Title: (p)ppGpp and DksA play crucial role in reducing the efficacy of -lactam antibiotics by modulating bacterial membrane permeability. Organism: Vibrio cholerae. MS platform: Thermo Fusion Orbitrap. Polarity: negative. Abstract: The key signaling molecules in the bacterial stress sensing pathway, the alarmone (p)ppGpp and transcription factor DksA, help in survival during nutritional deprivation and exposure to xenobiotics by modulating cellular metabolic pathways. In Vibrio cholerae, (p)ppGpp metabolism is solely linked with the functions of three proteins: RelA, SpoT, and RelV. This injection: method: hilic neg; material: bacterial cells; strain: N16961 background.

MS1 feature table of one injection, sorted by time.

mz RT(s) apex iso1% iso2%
342.8118 274 1.1e4 - -
584.5942 274 1.1e4 - -
660.5245 274 9.9e3 - -
524.6384 274 9.2e3 - -
306.8353 274 8.9e3 - -
498.7763 274 8.5e3 - -
658.5269 274 8.4e3 - -
676.4983 274 7.9e3 - -
508.6643 274 7.7e3 - -
456.6979 274 7.2e3 - -
286.0700 274 7.2e3 - -
248.9107 274 6.9e3 - -
200.9807 274 6.4e3 - -
662.5221 274 6.3e3 - -
514.6566 274 5.9e3 - -
199.9419 274 5.7e3 - -
412.7499 274 5.6e3 - -
281.8551 274 5.5e3 - -
734.4573 274 5.3e3 - -
354.1057 276 5.5e4 17 -
436.7289 276 1.8e4 - -
117.0348 276 1.2e4 - -
586.5915 276 1.1e4 - -
736.4543 276 6.2e3 - -
102.0276 276 5.5e3 - -
147.0450 278 4.2e4 - -
297.0828 278 1.3e4 - -
235.9186 278 1.1e4 - -
338.0187 278 8.7e3 - -
165.0407 278 6.4e3 - -
280.1040 280 4.9e4 13 -
228.0645 280 4.1e4 - -
266.0883 280 3.8e4 - -
214.0488 280 3.2e4 - -
204.0199 280 3.2e4 - -
144.0453 280 1.9e4 - -
173.0818 280 1.2e4 - -
206.0170 280 1.1e4 - -
212.0904 280 8.1e3 - -
364.8952 280 5.3e3 - -
217.1194 282 1.8e4 - -
351.1775 282 9.2e3 - -
188.0459 282 8.2e3 - -
131.0842 282 8.1e3 - -
198.0748 282 5.8e3 - -
93.0344 282 5.6e3 - -
118.9693 282 5.5e3 - -
362.8980 282 5.4e3 - -
268.0770 283 5.7e4 - -
155.0461 283 1.4e4 - -
167.0210 283 1.4e4 - -
357.0012 283 1.2e4 - -
257.0565 283 1.0e4 - -
244.1304 283 1.0e4 - -
300.0090 283 9.0e3 - -
468.9270 283 9.0e3 - -
841.5807 283 8.8e3 - -
302.0069 283 8.1e3 - -
749.6777 283 7.0e3 - -
823.6099 283 6.7e3 - -
173.0567 285 3.7e4 - -
469.9207 285 3.0e4 - -
539.8591 285 2.0e4 - -
395.9882 285 1.6e4 - -
159.0298 285 1.6e4 - -
543.8535 285 1.6e4 - -
451.9495 285 1.4e4 - -
132.0914 285 7.9e3 - -
896.8843 285 7.8e3 - -
597.8181 285 6.9e3 - -
175.0611 285 5.4e3 - -
505.8794 287 4.0e4 13 44
113.0243 287 2.3e4 - -
617.7863 287 1.4e4 - -
753.0126 287 1.3e4 - -
441.9759 287 1.2e4 - -
282.1415 287 8.7e3 - -
561.8409 287 8.5e3 - -
225.0618 287 8.4e3 - -
451.1352 287 7.9e3 - -
653.7450 287 7.4e3 - -
972.8133 287 6.5e3 - -
413.1794 287 6.4e3 - -
302.0663 289 4.4e4 - -
243.0624 289 4.4e4 - -
149.0454 289 4.1e4 - -
220.9711 289 4.1e4 - -
319.0584 289 3.8e4 - -
541.8564 289 3.1e4 - -
164.8393 289 2.9e4 - -
135.0297 289 2.6e4 - -
143.0348 289 2.6e4 - -
112.8969 289 2.0e4 - -
689.7214 289 2.0e4 - -
242.0519 289 1.9e4 - -
449.9525 289 1.7e4 - -
898.8814 289 1.5e4 - -
160.0614 289 1.4e4 - -
900.8785 289 1.3e4 - -
839.5839 289 1.2e4 - -
213.0172 289 8.9e3 - -
127.0399 289 8.8e3 - -
486.0236 289 8.7e3 - -
837.5868 289 8.7e3 - -
619.7835 289 8.7e3 - -
306.0501 289 8.5e3 - -
178.0370 289 8.1e3 - -
168.8575 289 7.9e3 - -
826.9462 289 7.7e3 - -
155.0097 289 7.5e3 - -
378.0170 289 7.3e3 - -
237.0916 289 6.8e3 - -
882.9066 289 6.7e3 - -
172.0614 289 6.4e3 - -
471.9181 289 5.5e3 - -
655.7422 289 4.9e3 - -
677.0828 290 4.3e4 21 -
503.8823 290 3.7e4 - -
749.0185 290 3.2e4 20 107
161.0454 290 2.8e4 - -
413.9757 290 1.5e4 - -
563.8381 290 1.1e4 - -
822.9511 290 9.5e3 - -
433.9443 290 9.4e3 - -
565.8352 290 6.4e3 - -
340.0431 292 2.8e4 - -
824.9488 292 1.4e4 - -
462.1480 292 1.1e4 - -
786.9743 292 9.2e3 - -
750.9970 292 8.2e3 - -
282.1292 292 6.6e3 - -
383.0363 292 5.7e3 - -
126.0171 292 5.4e3 - -
241.8843 292 5.2e3 - -
509.8742 292 5.0e3 - -
150.0420 294 5.2e4 - -
119.0234 294 2.9e4 - -
328.0901 294 2.7e4 - -
364.0877 294 2.2e4 - -
350.0720 294 2.0e4 - -
277.8610 294 1.7e4 - -
625.1976 294 1.7e4 - -
450.0074 294 1.5e4 - -
611.1817 294 1.5e4 - -
476.0409 294 1.3e4 - -
453.9942 294 1.2e4 - -
549.9734 294 1.2e4 - -
342.0401 294 1.1e4 - -
511.9998 294 1.1e4 - -
133.0154 294 1.0e4 - -
687.0939 294 1.0e4 - -
478.0384 294 9.2e3 - -
424.0046 294 7.1e3 - -
587.1583 294 7.0e3 - -
701.1094 294 6.6e3 - -
492.9454 294 6.5e3 - -
448.0490 294 6.3e3 - -
270.0848 294 4.9e3 - -
400.1112 296 5.5e4 14 -
675.0856 296 4.9e4 24 -
639.1091 296 4.0e4 21 32
338.1095 296 4.0e4 14 -
603.1328 296 3.9e4 21 -
474.0437 296 3.0e4 - -
438.0670 296 2.8e4 - -
439.9785 296 2.4e4 - -
677.0648 296 2.0e4 - -
464.0230 296 2.0e4 - -
273.0021 296 2.0e4 - -
713.0419 296 1.9e4 - -
547.9757 296 1.6e4 - -
679.0624 296 1.2e4 - -
715.0390 296 1.2e4 - -
788.9718 296 1.1e4 - -
628.1723 296 8.5e3 - -
476.0231 296 8.3e3 - -
623.1350 296 7.2e3 - -
733.0445 296 7.0e3 - -
735.0411 296 6.8e3 - -
587.9298 296 6.5e3 - -
683.2033 296 6.4e3 - -
752.9948 296 6.3e3 - -
417.3224 297 4.9e4 21 -
429.9497 297 3.7e4 14 83
339.2001 297 2.6e4 - -
745.5031 297 1.7e4 - -
659.1116 297 1.0e4 - -
282.0251 297 9.8e3 - -
372.2143 297 8.9e3 - -
415.9730 297 8.9e3 - -
375.2754 297 8.7e3 - -
117.0034 297 7.3e3 - -
513.9112 297 5.9e3 - -
187.0724 299 5.0e4 - -
358.1986 299 3.7e4 14 -
579.8119 299 1.8e4 - -
487.9084 299 1.4e4 - -
489.9055 299 1.3e4 - -
577.8150 299 1.2e4 - -
599.8152 299 9.2e3 - -
